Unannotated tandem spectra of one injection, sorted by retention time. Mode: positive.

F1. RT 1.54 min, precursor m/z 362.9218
{"msms": [[247.0436,4],[245.0993,5],[227.0285,4],[226.9509,34],[223.9911,7],[203.0529,4],[201.0997,4],[191.1040,4],[190.0969,6],[188.0704,7],[185.0654,4],[179.1166,4],[177.9856,27],[175.0337,16],[168.0802,4],[163.0344,7],[158.9645,100],[157.0053,8],[156.0031,85],[148.1104,8],[146.0593,10],[144.0778,4],[141.0684,3],[131.0398,3],[128.0810,6],[118.0647,4],[112.0118,10],[102.1273,4]]}

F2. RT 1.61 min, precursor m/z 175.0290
{"msms": [[167.0729,2],[162.1152,4],[161.1069,6],[151.1226,6],[151.0869,1],[150.0919,8],[149.1066,29],[148.0996,2],[137.0697,1],[135.0906,5],[134.0936,2],[134.0848,2],[133.0759,3],[132.0799,3],[130.0642,2],[123.0906,2],[122.0951,3],[121.0757,6],[120.0787,3],[117.0569,2],[115.0536,3],[111.0619,3],[110.0591,100],[109.0745,5],[106.0646,2],[105.0438,2],[104.0473,2],[101.0013,2]]}

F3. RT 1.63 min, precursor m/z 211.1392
{"msms": [[209.1281,2],[193.1335,13],[192.1027,4],[179.1184,4],[166.0866,2],[165.1384,3],[165.1035,4],[164.1066,2],[164.0706,3],[163.0866,3],[152.1260,8],[152.0933,3],[151.1225,100],[149.1076,3],[147.0912,3],[137.1029,4],[136.0990,39],[136.0746,2],[135.0910,8],[133.0762,2],[123.0907,8],[122.0831,7],[121.0750,12],[110.0956,3],[109.0754,3],[108.0669,3],[96.0794,2],[95.0596,4]]}

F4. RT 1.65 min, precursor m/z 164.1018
{"msms": [[155.0589,6],[151.0946,4],[150.0906,100],[148.0770,2],[146.0957,3],[134.0600,4],[129.0685,24],[128.0612,20],[127.0517,4],[124.0760,3],[123.0626,3],[122.0956,10],[122.0593,31],[120.0804,4],[119.0842,3],[118.0651,5],[117.0577,4],[115.0538,3],[109.0513,15],[108.0791,3],[107.0716,4],[106.0636,4],[105.0685,12],[103.0533,11],[98.0955,11],[96.0789,5],[96.0427,3],[95.0479,4]]}

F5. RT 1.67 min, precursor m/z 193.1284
{"msms": [[191.1547,6],[190.1344,19],[180.1005,6],[177.1039,6],[176.1065,18],[165.1105,10],[164.1069,78],[162.1137,6],[151.1226,11],[150.0902,31],[149.1073,7],[148.1108,9],[148.0765,7],[136.1098,13],[136.0742,6],[135.0910,7],[134.0950,8],[132.0800,6],[130.0644,13],[122.0944,6],[122.0590,11],[120.0805,5],[108.0785,10],[106.0644,11],[106.0358,6],[105.0688,6],[105.0323,100],[95.0485,6]]}

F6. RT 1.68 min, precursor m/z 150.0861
{"msms": [[140.0502,15],[139.0515,20],[134.0587,26],[131.0487,34],[129.0691,32],[128.0612,42],[124.0745,18],[123.0894,25],[122.0586,52],[121.0752,39],[119.0604,16],[118.0645,21],[117.0692,21],[117.0573,21],[115.0519,22],[114.0396,15],[110.0966,18],[109.0740,31],[109.0488,40],[107.0502,27],[105.0442,31],[104.0575,21],[103.0525,100],[102.0385,22],[100.0748,16],[96.0795,33],[96.0322,16],[95.0591,33]]}

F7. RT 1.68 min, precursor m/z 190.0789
{"msms": [[176.1078,17],[165.1104,7],[164.1066,65],[163.1233,5],[151.1220,8],[150.0905,33],[148.1112,11],[143.0723,4],[136.1120,8],[135.0663,4],[134.0952,6],[134.0607,6],[132.0805,8],[130.0646,9],[122.0593,9],[121.0768,4],[120.0810,7],[119.0607,4],[118.0644,12],[117.0569,6],[116.0494,4],[115.0532,9],[110.0600,4],[108.0795,9],[106.0652,6],[106.0356,8],[105.0686,6],[105.0324,100]]}

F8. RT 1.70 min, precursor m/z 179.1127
{"msms": [[162.1147,1],[161.1068,4],[151.1222,6],[151.0876,2],[150.0913,6],[149.1068,14],[148.0988,1],[137.0692,2],[135.0908,2],[134.0942,1],[134.0831,1],[133.0754,2],[132.0798,1],[123.0898,1],[122.0957,2],[121.0751,4],[120.0802,2],[111.0620,7],[110.0949,1],[110.0590,100],[107.0591,1],[106.0640,1],[96.0426,1],[95.0596,1]]}

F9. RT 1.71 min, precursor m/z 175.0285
{"msms": [[162.1145,1],[162.0906,1],[161.1076,4],[151.1218,5],[151.0873,2],[150.0914,7],[149.1068,15],[148.0985,1],[137.0718,1],[135.0919,2],[134.0951,1],[134.0823,1],[133.0772,1],[132.0797,1],[128.0612,1],[123.0539,1],[122.0957,3],[121.0749,5],[120.0781,2],[118.0651,1],[117.0557,1],[111.0623,4],[110.0589,100],[108.0799,1],[107.0592,1],[106.0640,2],[95.0596,1]]}

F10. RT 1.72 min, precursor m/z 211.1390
{"msms": [[209.1281,3],[194.1368,2],[193.1337,12],[192.1014,4],[179.1170,3],[165.1386,3],[165.1025,7],[164.1053,2],[164.0701,4],[163.0874,3],[152.1259,13],[152.0938,5],[151.1223,100],[150.0899,2],[149.1070,4],[147.0908,6],[137.1021,5],[136.0988,40],[135.0910,10],[133.0771,2],[123.0906,9],[122.0830,6],[121.0752,11],[109.0749,3],[108.0795,3],[108.0671,5],[106.0638,2],[95.0589,3]]}

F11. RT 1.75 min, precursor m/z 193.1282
{"msms": [[190.1332,31],[177.1032,9],[176.1067,21],[165.1096,10],[164.1073,100],[151.1217,18],[150.0909,67],[149.1075,10],[148.1108,10],[148.0762,17],[144.0791,8],[136.1118,18],[136.0766,7],[134.0959,17],[134.0592,8],[132.0800,11],[130.0649,12],[122.0598,13],[120.0799,19],[119.0596,7],[118.0644,8],[117.0559,8],[115.0529,8],[108.0800,15],[106.0642,8],[105.0692,9],[105.0324,35],[103.0531,7]]}

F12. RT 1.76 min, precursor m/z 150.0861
{"msms": [[145.0741,6],[139.0530,8],[135.0909,7],[135.0663,7],[135.0428,6],[134.0603,7],[132.0810,14],[131.0495,6],[130.0651,15],[129.0692,6],[128.0604,16],[123.0921,8],[122.0936,7],[122.0597,17],[121.0753,8],[117.0568,5],[115.0548,9],[110.0939,10],[109.0747,10],[109.0522,9],[108.0518,8],[107.0483,100],[106.0634,7],[105.0429,27],[103.0532,36],[102.0389,8],[95.0583,11],[95.0480,18]]}

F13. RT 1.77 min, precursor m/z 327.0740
{"msms": [[308.1501,4],[283.1814,13],[259.1425,4],[240.1388,11],[240.1123,5],[204.1484,4],[202.1209,5],[202.0844,6],[200.1433,4],[200.1074,5],[194.0859,4],[180.1001,4],[176.1080,4],[176.0380,12],[175.0339,100],[170.0997,4],[168.1014,10],[162.0918,5],[156.0792,9],[150.0909,11],[129.1025,4],[129.0688,4],[128.0697,12],[128.0515,3],[120.0808,4],[100.0758,4],[98.0588,4],[97.0279,4]]}

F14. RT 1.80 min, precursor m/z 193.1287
{"msms": [[190.1346,21],[176.1066,25],[165.1100,11],[164.1069,100],[151.1224,7],[151.0936,8],[150.0909,57],[148.1114,11],[148.0766,7],[146.0961,5],[144.0820,5],[136.1111,19],[136.0751,7],[135.0667,6],[134.0961,12],[134.0591,6],[132.0811,7],[130.0649,9],[122.0950,5],[122.0595,12],[120.0800,14],[118.0644,9],[117.0563,5],[115.0537,5],[108.0795,14],[106.0639,11],[105.0685,8],[105.0323,8]]}

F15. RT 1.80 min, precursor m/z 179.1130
{"msms": [[167.0728,3],[162.1149,2],[161.1072,9],[151.1227,5],[150.1032,10],[149.1071,50],[148.0989,3],[147.0916,3],[135.0916,8],[134.0946,4],[134.0843,4],[133.0762,4],[132.0797,3],[122.0948,3],[121.0751,14],[120.0800,3],[120.0688,2],[119.0593,3],[117.0692,2],[115.0537,3],[111.0615,6],[110.0591,100],[109.0754,4],[108.0664,4],[106.0639,5],[104.0483,4],[101.0023,2],[95.0596,3]]}

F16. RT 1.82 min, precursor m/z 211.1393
{"msms": [[207.1318,3],[194.1370,2],[193.1333,13],[192.1010,2],[181.0975,2],[179.1175,4],[176.1195,2],[167.1161,2],[165.1382,3],[165.1020,5],[163.0870,2],[152.1261,10],[152.0932,2],[151.1225,100],[150.0891,2],[149.1068,3],[147.0914,4],[137.1036,4],[136.0989,42],[135.0909,7],[123.0910,9],[122.0831,7],[121.0752,11],[120.0799,2],[115.0535,2],[109.0750,3],[96.0800,2],[95.0591,4]]}

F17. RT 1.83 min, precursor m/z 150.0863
{"msms": [[143.0705,8],[142.0648,9],[140.0510,9],[139.0537,15],[132.0787,9],[131.0478,8],[130.0630,11],[128.0609,19],[127.0537,8],[123.0907,11],[123.0642,8],[122.0948,17],[122.0594,39],[121.0753,12],[118.0632,18],[117.0555,15],[116.0468,9],[115.0530,9],[110.0950,9],[109.0743,17],[109.0497,16],[108.0458,10],[107.0482,100],[106.0634,13],[105.0431,39],[103.0530,69],[102.0392,20],[95.0490,17]]}

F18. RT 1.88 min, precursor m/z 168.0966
{"msms": [[151.0943,11],[150.0907,100],[140.1071,3],[135.0666,4],[134.0599,3],[132.0791,1],[129.0686,4],[128.0616,4],[124.0751,3],[123.0910,5],[123.0628,2],[122.0956,8],[122.0592,36],[120.0806,2],[118.0649,5],[117.0566,1],[115.0533,2],[110.0582,1],[109.0751,2],[109.0510,12],[107.0710,2],[106.0650,3],[105.0689,2],[103.0520,2],[98.0953,16],[97.0869,2],[96.0795,2],[95.0485,2]]}

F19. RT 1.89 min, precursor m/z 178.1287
{"msms": [[167.0733,3],[161.1065,15],[150.1054,12],[149.1067,100],[148.0985,7],[145.0736,3],[135.0913,14],[134.0954,7],[133.0759,11],[132.0773,7],[130.0647,5],[128.0602,5],[122.0952,4],[122.0820,4],[121.0750,26],[120.0799,10],[119.0595,5],[118.0655,4],[117.0689,8],[117.0561,6],[115.0535,6],[110.0590,8],[109.0755,5],[108.0790,3],[106.0640,9],[103.0532,5],[101.0015,3],[95.0596,4]]}

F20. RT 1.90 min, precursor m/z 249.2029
{"msms": [[234.1238,33],[232.1812,28],[220.1801,17],[210.1274,41],[209.1195,14],[204.1495,17],[203.1534,10],[191.1418,11],[189.1382,8],[179.1544,16],[178.1340,11],[177.1379,13],[167.1371,9],[166.1337,75],[163.1222,30],[161.1077,13],[156.0802,9],[151.1224,100],[150.0911,11],[149.1064,25],[140.1062,30],[135.0909,17],[134.0965,16],[120.0794,8],[110.0954,13],[105.0691,12],[99.0902,23],[98.0594,9]]}

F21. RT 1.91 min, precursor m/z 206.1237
{"msms": [[193.1335,11],[179.1179,5],[178.0966,2],[177.1021,4],[176.1185,6],[165.1385,4],[163.0871,2],[151.1224,100],[150.0932,2],[149.1068,2],[147.0910,2],[137.1035,2],[136.0989,40],[135.0908,10],[133.0749,2],[131.0591,2],[123.0905,7],[122.0828,5],[121.0756,13],[121.0273,3],[120.0801,3],[115.0528,2],[109.0751,2],[109.0382,2],[107.0592,2],[105.0328,4],[103.0526,2],[95.0594,4]]}

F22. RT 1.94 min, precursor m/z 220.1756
{"msms": [[205.0970,86],[203.1160,9],[193.1348,12],[177.1021,100],[176.1159,10],[175.1238,10],[173.1072,13],[161.1065,16],[151.1214,30],[149.1069,21],[149.0710,14],[147.0906,10],[135.0914,15],[134.0966,13],[133.0738,10],[132.0802,16],[130.0643,21],[121.0754,35],[120.0794,25],[115.0525,12],[109.0757,13],[107.0595,10],[107.0469,12],[106.0640,17],[105.0327,53],[103.0533,19],[96.0791,11],[95.0594,14]]}

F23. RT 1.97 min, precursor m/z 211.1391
{"msms": [[194.1375,2],[193.1335,13],[180.1209,1],[179.1178,9],[176.1181,2],[165.1387,4],[163.0867,1],[161.1071,1],[152.1257,11],[151.1224,100],[137.1032,3],[136.0987,40],[135.0909,8],[123.0907,8],[122.0828,6],[121.0753,9],[120.0793,1],[109.0750,3],[97.0748,2],[95.0592,4]]}

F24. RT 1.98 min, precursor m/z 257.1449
{"msms": [[253.1693,8],[244.1203,6],[242.1008,5],[241.0972,42],[239.1397,8],[237.0665,7],[231.1488,10],[226.1266,5],[225.1230,34],[210.1268,13],[209.1213,6],[207.1125,14],[189.1349,13],[188.1304,79],[187.1233,32],[181.0766,10],[179.1181,31],[173.1068,6],[171.0552,5],[165.1021,9],[163.1237,5],[153.1021,25],[127.0380,24],[113.0586,43],[100.0932,7],[99.0907,100],[99.0429,25],[98.0591,10]]}

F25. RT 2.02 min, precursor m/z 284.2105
{"msms": [[284.2133,14],[254.1283,16],[220.0878,36],[217.1323,32],[214.1446,15],[213.1417,95],[212.1075,100],[211.1240,17],[203.0834,14],[192.0932,53],[191.0855,20],[184.1114,17],[166.1419,15],[165.1391,58],[162.1022,18],[160.1115,18],[156.0805,18],[149.1072,16],[145.0676,14],[144.0647,22],[136.0990,25],[135.0907,24],[128.0704,19],[126.0543,37],[120.0805,20],[114.0536,21],[100.0739,15],[98.0588,85]]}

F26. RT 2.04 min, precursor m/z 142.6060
{"msms": [[140.0592,10],[139.0528,16],[136.0976,28],[135.0906,100],[133.0741,8],[130.0643,33],[129.0698,21],[128.0613,48],[127.0534,14],[124.0986,9],[123.0902,22],[122.0837,15],[121.0757,15],[118.0642,7],[118.0397,7],[117.0542,16],[116.0489,11],[115.0538,26],[111.0552,10],[110.0488,7],[109.0746,15],[108.0797,8],[108.0664,10],[107.0580,13],[106.0642,13],[104.0472,12],[103.0529,12],[95.0591,13]]}

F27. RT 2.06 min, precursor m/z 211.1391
{"msms": [[194.1360,2],[193.1335,15],[190.1220,1],[181.0960,1],[176.1182,3],[165.1388,4],[163.0865,2],[152.1258,11],[151.1224,100],[150.0907,2],[137.1019,3],[136.0987,42],[135.0910,7],[123.0907,7],[122.0827,6],[121.0756,8],[120.0800,1],[115.0529,1],[109.0746,2],[95.0591,3]]}

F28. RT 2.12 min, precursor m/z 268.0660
{"msms": [[237.0645,19],[225.0281,42],[224.1432,29],[222.1242,28],[212.1276,36],[212.1063,26],[211.1445,21],[208.1206,25],[197.1283,71],[193.1328,38],[188.1434,50],[181.0747,19],[180.1031,46],[179.1179,36],[178.1352,19],[177.1025,29],[176.1086,20],[164.1068,100],[163.1225,25],[152.1065,85],[150.0905,35],[149.1071,72],[134.0957,52],[121.0642,68],[105.0688,19],[100.0744,21],[99.0908,25],[97.9670,24]]}

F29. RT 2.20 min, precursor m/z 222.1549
{"msms": [[220.1806,8],[206.1008,11],[205.0969,98],[193.1339,17],[191.1541,24],[179.1171,16],[177.1023,100],[175.1225,10],[165.0668,12],[163.1226,13],[161.1071,25],[151.1226,42],[149.1072,18],[149.0695,9],[148.0989,15],[147.0909,9],[139.0856,15],[135.0909,9],[134.0960,21],[132.0797,10],[124.0747,15],[122.0951,12],[121.0758,22],[120.0786,10],[110.0591,8],[106.0636,10],[105.0326,14],[103.0533,9]]}

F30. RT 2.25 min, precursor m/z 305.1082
{"msms": [[270.0765,23],[269.0926,9],[253.0704,6],[252.0658,31],[242.0447,5],[226.0858,31],[226.0500,13],[224.0705,10],[224.0350,6],[217.1338,17],[216.0652,6],[201.1097,11],[200.1071,78],[200.0702,14],[198.0902,10],[198.0543,20],[196.0759,17],[185.0829,5],[183.0680,8],[173.0788,13],[172.0757,100],[170.0601,13],[169.0646,11],[159.0675,7],[145.0642,7],[131.0506,7],[114.0542,5],[112.0859,37]]}

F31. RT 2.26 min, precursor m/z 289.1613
{"msms": [[287.1412,2],[286.1541,4],[271.1558,6],[254.1301,10],[253.1440,11],[230.1162,3],[226.1332,3],[213.1107,12],[212.1068,100],[197.0824,3],[195.0802,6],[185.1097,3],[184.1119,16],[170.0967,3],[169.0890,3],[167.0854,6],[162.1023,4],[160.1119,11],[159.1033,3],[156.0800,11],[155.0836,2],[155.0482,3],[146.0918,3],[143.0853,7],[141.0691,6],[128.0679,10],[115.0534,4],[96.0786,3]]}

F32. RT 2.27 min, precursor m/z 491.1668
{"msms": [[284.0363,1],[247.0924,10],[246.0891,100],[148.1106,3],[106.0716,3],[105.0687,32]]}

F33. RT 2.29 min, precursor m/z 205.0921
{"msms": [[203.1181,6],[191.1213,12],[191.0820,9],[190.1223,100],[188.1260,19],[188.1071,6],[187.1230,99],[177.1021,25],[163.0885,7],[160.1119,35],[160.0754,7],[159.0468,7],[149.1054,11],[145.0753,10],[130.0655,6],[129.0691,12],[118.0654,8],[117.0769,5],[117.0579,6],[107.0481,6],[106.0644,7],[105.0684,13],[105.0315,6],[100.0738,8],[99.0892,7],[99.0669,72],[98.0587,9],[96.0804,9]]}

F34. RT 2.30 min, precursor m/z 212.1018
{"msms": [[193.1343,12],[173.0710,4],[171.0991,4],[170.0963,23],[169.0890,3],[168.0816,3],[165.1393,6],[165.1010,3],[154.0663,4],[153.0671,4],[152.1261,8],[151.1225,100],[149.1070,4],[147.0905,3],[141.0682,4],[137.1005,4],[136.0993,50],[136.0748,5],[135.0914,8],[129.0674,4],[128.0618,5],[122.0833,6],[121.0754,9],[115.0524,3],[109.0751,17],[106.0641,4],[99.0661,13],[95.0600,5]]}

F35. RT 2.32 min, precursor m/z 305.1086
{"msms": [[270.0758,22],[269.0919,10],[253.0686,6],[252.0654,37],[244.0606,4],[243.1123,4],[227.0896,6],[226.0862,33],[226.0500,14],[224.0707,10],[224.0342,4],[217.1332,19],[216.0655,5],[201.1102,11],[200.1069,76],[200.0707,11],[198.0914,9],[198.0551,18],[196.0756,14],[183.0699,8],[173.0790,12],[172.0756,100],[170.0599,12],[169.0646,8],[159.0683,5],[145.0642,8],[141.0690,4],[112.0859,10]]}

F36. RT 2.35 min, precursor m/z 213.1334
{"msms": [[211.1441,10],[200.1062,4],[193.1331,13],[172.0770,6],[171.1009,7],[170.0963,35],[169.0882,9],[168.0798,7],[167.0717,5],[165.1384,5],[165.1031,4],[162.1034,4],[154.0705,4],[152.1257,9],[151.1220,100],[149.1079,4],[144.0793,5],[143.0717,3],[141.0700,6],[137.1023,5],[136.0988,48],[135.0916,8],[128.0623,7],[122.0839,9],[121.0756,6],[115.0537,5],[109.0755,11],[107.0468,4]]}

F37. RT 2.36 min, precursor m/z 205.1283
{"msms": [[188.1267,16],[187.1232,100],[177.1027,6],[164.0934,4],[163.0869,12],[161.1132,6],[160.1117,56],[150.0907,5],[149.1075,15],[145.0751,28],[144.0798,6],[133.0754,11],[132.0665,5],[131.0846,6],[131.0618,5],[130.0647,10],[129.0690,7],[120.0797,5],[119.0668,6],[118.0642,38],[117.0567,48],[115.0534,6],[110.0951,4],[107.0480,5],[106.0640,30],[105.0686,8],[99.0915,6],[99.0668,16]]}

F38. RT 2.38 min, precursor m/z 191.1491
{"msms": [[178.1111,16],[176.1071,22],[175.0871,10],[165.1055,10],[164.1070,100],[162.1147,9],[161.1068,9],[151.1202,9],[150.1146,34],[150.0911,39],[149.1069,31],[148.1118,19],[146.0966,8],[144.0435,8],[136.1115,21],[135.0922,9],[132.0798,9],[122.0950,8],[122.0824,13],[122.0592,10],[121.0754,11],[120.0796,16],[118.0634,8],[117.0543,8],[108.0794,18],[106.0637,11],[105.0687,9],[99.0668,22]]}

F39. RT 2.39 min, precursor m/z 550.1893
{"msms": [[448.1600,5],[324.0984,5],[307.1151,6],[306.1132,23],[305.1132,100],[303.1501,5],[297.1602,14],[288.0914,5],[270.0761,10],[269.0908,5],[262.1240,5],[261.1225,38],[254.1718,16],[253.1696,55],[246.0875,25],[244.0601,6],[226.0885,5],[217.1327,23],[213.1402,7],[210.1300,13],[201.1102,6],[200.1066,34],[183.0947,5],[179.1169,6],[172.0749,5],[113.0902,5],[112.0859,9],[105.0689,14]]}

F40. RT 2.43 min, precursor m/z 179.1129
{"msms": [[176.1184,10],[164.1053,4],[162.0913,4],[152.1261,5],[152.0895,5],[151.1222,53],[151.0859,44],[150.0908,11],[136.1117,7],[136.0745,27],[135.0940,5],[134.0959,33],[124.0746,5],[123.0909,13],[123.0544,5],[122.0928,8],[121.0859,6],[120.0797,11],[117.0682,8],[115.0533,9],[114.0914,4],[111.0616,6],[110.0590,100],[108.0794,13],[106.0637,16],[101.0020,4],[96.0794,7],[95.0591,5]]}

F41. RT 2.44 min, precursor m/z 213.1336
{"msms": [[211.1433,9],[193.1331,13],[181.1336,4],[171.0984,5],[170.0962,46],[169.0881,11],[168.0812,6],[167.0735,4],[165.1385,5],[154.0666,4],[152.1265,11],[151.1223,100],[144.0802,22],[141.0690,4],[137.1030,7],[136.0986,55],[135.0904,6],[128.0607,7],[122.0837,10],[121.0755,7],[118.0641,3],[117.0679,4],[115.0534,5],[109.0752,17],[108.0670,4],[107.0593,4],[99.0907,5],[98.0594,5]]}

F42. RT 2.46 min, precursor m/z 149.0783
{"msms": [[141.0683,21],[140.0508,33],[139.0544,77],[130.0646,41],[128.0614,47],[117.0562,28],[115.0526,93],[109.0457,56],[105.0432,25],[103.0519,72],[102.0395,100]]}

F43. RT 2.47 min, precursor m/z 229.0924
{"msms": [[227.1207,25],[210.0758,23],[209.1118,58],[201.1015,17],[191.0405,16],[190.0319,19],[184.0751,18],[181.1331,21],[180.1003,16],[179.1167,13],[173.0707,18],[172.0753,28],[164.1092,23],[162.1118,12],[162.0904,30],[161.1078,100],[158.0593,18],[156.0800,15],[148.0984,81],[147.0914,53],[145.0654,12],[144.0523,16],[136.0746,18],[133.0740,28],[131.0491,32],[128.0593,12],[113.0694,14],[105.0689,22]]}

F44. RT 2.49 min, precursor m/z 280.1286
{"msms": [[266.0925,6],[240.1208,6],[239.1174,40],[234.1272,20],[220.0897,19],[215.1194,6],[214.1413,9],[213.1389,100],[204.0913,6],[203.0871,8],[202.0756,6],[194.0958,9],[193.0891,12],[192.0928,25],[191.0834,12],[180.0821,6],[167.0720,6],[165.1388,12],[163.1236,7],[129.0694,6],[128.0694,15],[124.0747,6],[120.0794,13],[114.0543,12],[110.0597,6],[105.0333,7],[98.0584,9],[96.0430,6]]}

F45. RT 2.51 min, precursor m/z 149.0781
{"msms": [[131.0487,21],[130.0654,17],[128.0600,20],[124.0529,44],[118.0670,13],[117.0577,13],[115.0507,19],[109.0458,36],[103.0531,75],[102.0390,53],[101.0587,100]]}

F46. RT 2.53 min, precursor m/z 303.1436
{"msms": [[256.1325,3],[255.1758,7],[229.0975,14],[226.0862,3],[217.1341,7],[212.1327,6],[212.1075,3],[211.1280,8],[210.1273,6],[200.1086,13],[174.0897,5],[172.0756,10],[161.1073,6],[152.1055,6],[146.0937,3],[140.0692,5],[134.9557,5],[134.0958,4],[131.0521,11],[128.0787,5],[120.0794,5],[114.0532,6],[113.0881,5],[112.0860,100],[100.0744,4],[98.0954,3],[96.0424,4],[95.0587,5]]}

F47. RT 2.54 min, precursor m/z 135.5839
{"msms": [[127.0962,23],[127.0541,31],[124.9642,8],[121.0783,18],[120.0822,11],[119.0576,19],[119.0354,14],[118.0703,22],[117.0693,25],[117.0579,14],[116.0573,27],[115.0743,9],[115.0527,100],[110.0726,19],[109.0741,25],[108.0689,12],[106.0662,11],[105.0696,12],[105.0561,13],[102.0451,15],[95.0528,12]]}

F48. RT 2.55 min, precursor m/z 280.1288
{"msms": [[280.1321,12],[267.1160,4],[240.1174,4],[239.1184,25],[225.1049,5],[221.0921,4],[220.0885,18],[214.1432,6],[213.1396,100],[203.0833,4],[202.0784,6],[194.0963,6],[193.0966,8],[192.0927,21],[191.0847,9],[165.1388,28],[161.1069,4],[153.1024,6],[136.0758,5],[128.0696,9],[122.0842,7],[121.0748,4],[120.0793,7],[114.0536,4],[110.0704,4],[105.0325,5],[99.0915,4],[98.0587,5]]}

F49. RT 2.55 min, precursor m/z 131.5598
{"msms": [[129.0641,11],[128.0617,30],[127.0971,8],[127.0511,14],[126.0488,6],[125.0389,16],[121.0720,7],[120.8482,11],[119.0589,19],[119.0353,14],[118.0629,11],[117.0686,34],[117.0468,21],[116.0571,19],[115.0533,100],[114.0363,13],[113.0749,16],[111.0104,12],[110.0936,7],[106.0660,13],[104.0556,11],[103.0531,43],[95.0570,18]]}

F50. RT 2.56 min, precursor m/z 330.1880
{"msms": [[330.1922,40],[314.1678,7],[313.1669,26],[296.1390,17],[295.1570,13],[272.1492,16],[271.1438,86],[270.1596,11],[267.1509,6],[259.1432,15],[254.1327,9],[253.1348,39],[236.1188,8],[224.1071,11],[213.1374,7],[212.1273,19],[211.1233,100],[209.1089,7],[198.1263,7],[193.0963,12],[186.1281,15],[184.1100,7],[173.1080,8],[170.0966,6],[128.0697,8],[117.0685,7],[110.0705,8],[96.0804,7]]}

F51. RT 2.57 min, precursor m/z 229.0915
{"msms": [[209.1105,70],[201.1022,54],[195.0708,22],[184.0752,29],[181.1319,28],[173.0723,48],[172.0759,44],[164.1076,25],[162.1116,31],[162.0914,41],[161.1072,100],[158.0595,27],[157.0656,22],[156.0800,18],[148.0989,52],[147.0912,70],[145.0644,37],[144.0550,21],[141.0688,17],[136.0757,21],[133.0653,50],[131.0487,88],[129.0700,17],[128.0613,20],[126.0906,23],[115.0536,35],[105.0689,44],[103.0533,17]]}

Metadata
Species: Photorhabdus or Xenorhabdus
Acquired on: impact
Preparation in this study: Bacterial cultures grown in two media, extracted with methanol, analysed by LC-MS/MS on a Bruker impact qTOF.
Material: bacterial culture extract
Method: Bruker impact qTOF LC-MS/MS
Extract: methanol
Project: PhotoXeno Thai screen
Repository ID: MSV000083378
